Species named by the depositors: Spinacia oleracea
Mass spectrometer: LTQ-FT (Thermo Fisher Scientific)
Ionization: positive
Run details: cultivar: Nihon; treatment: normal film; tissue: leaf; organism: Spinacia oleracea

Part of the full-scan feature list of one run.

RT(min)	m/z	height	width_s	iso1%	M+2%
42.45	552.853	9.8e3	13	-	-
42.45	502.595	7.6e3	26	-	-
42.48	552.840	1.4e4	22	-	-
42.48	425.264	9.5e3	29	-	-
42.48	378.030	8.2e3	46	37	45
42.48	368.564	8.1e3	24	-	-
42.48	541.616	7.6e3	36	64	-
42.51	691.105	1.2e4	11	-	-
42.51	382.030	7.8e3	61	-	-
42.51	500.298	7.8e3	7	-	-
42.54	425.287	7.8e3	15	-	-
42.57	502.608	8.6e3	13	-	-
42.57	1382.112	8.1e3	9	-	-
42.61	691.081	1.3e4	9	-	-
42.61	500.299	9.1e3	29	-	-
42.61	1105.707	8.4e3	9	-	-
42.64	350.117	2.3e4	12	19	-
42.64	465.262	1.4e4	36	29	-
42.64	691.044	1.3e4	9	-	-
42.64	552.844	1.1e4	7	-	-
42.64	730.596	1.0e4	308	-	-
42.67	1091.549	1.1e4	34	-	-
42.70	309.998	1.7e4	33	-	-
42.70	691.070	1.6e4	13	-	-
42.70	552.860	1.5e4	16	-	-
42.72	614.306	1.9e4	17	-	-
42.72	394.917	1.4e4	17	-	-
42.72	460.734	1.3e4	12	-	-
42.72	502.619	1.3e4	19	-	-
42.72	425.294	1.1e4	49	-	-
42.75	552.879	1.7e4	16	-	-
42.75	921.447	1.1e4	14	-	-
42.75	1105.726	1.0e4	17	-	-
42.78	227.146	2.9e4	10	14	-
42.78	151.433	1.7e4	10	-	-
42.78	1037.062	1.0e4	16	122	-
42.78	1389.849	9.8e3	12	78	51
42.78	227.149	8.6e3	12	48	-
42.78	1241.906	8.6e3	16	73	43
42.81	227.146	2.8e4	12	15	-
